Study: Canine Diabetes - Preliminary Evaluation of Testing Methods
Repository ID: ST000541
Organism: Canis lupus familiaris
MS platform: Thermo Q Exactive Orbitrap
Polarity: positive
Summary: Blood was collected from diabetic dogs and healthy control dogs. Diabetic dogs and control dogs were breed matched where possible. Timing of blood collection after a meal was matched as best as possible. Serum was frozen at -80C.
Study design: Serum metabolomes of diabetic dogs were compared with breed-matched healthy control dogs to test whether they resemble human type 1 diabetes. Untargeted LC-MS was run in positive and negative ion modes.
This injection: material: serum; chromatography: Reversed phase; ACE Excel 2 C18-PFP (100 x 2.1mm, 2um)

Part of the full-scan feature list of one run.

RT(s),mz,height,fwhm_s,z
128,72.0804,2.5e5,2,-
128,75.0312,4.9e5,3,-
128,87.0934,3.0e5,4,-
128,161.0994,2.4e5,3,-
128,115.0749,4.8e5,9,-
128,155.0863,9.7e5,4,-
128,159.0279,3.0e5,3,-
128,232.0263,3.5e5,5,-
128,130.0861,2.5e5,8,-
129,245.1492,1.1e6,4,1
129,216.0536,8.6e5,5,-
129,91.0273,4.1e5,2,-
129,190.0708,3.1e5,1,-
129,267.1306,3.9e5,3,-
129,86.1186,3.0e5,3,-
130,158.0024,3.5e5,8,-
130,70.0126,1.0e6,3,-
130,116.0708,8.5e5,5,-
130,169.0333,3.6e5,3,-
130,131.9416,8.6e5,2,-
130,152.0314,3.6e5,5,-
130,132.2597,1.2e6,1,-
131,158.9606,4.8e5,8,-
131,92.5222,2.1e5,1,-
131,90.0548,5.2e5,5,-
131,120.0238,2.6e5,5,-
131,131.0536,2.1e5,5,-
131,134.9860,2.0e5,5,-
131,110.0088,1.8e5,5,-
131,154.0468,7.9e5,4,-
131,85.0284,3.6e5,9,-
131,70.0126,1.0e6,5,-
131,242.0813,6.6e5,5,-
131,102.0339,4.9e5,7,-
131,105.0031,2.1e5,5,-
131,263.1591,1.9e5,3,-
131,81.5206,7.9e5,7,-
131,139.9817,6.9e5,8,-
131,79.5195,2.1e5,2,-
132,139.9629,3.7e5,17,-
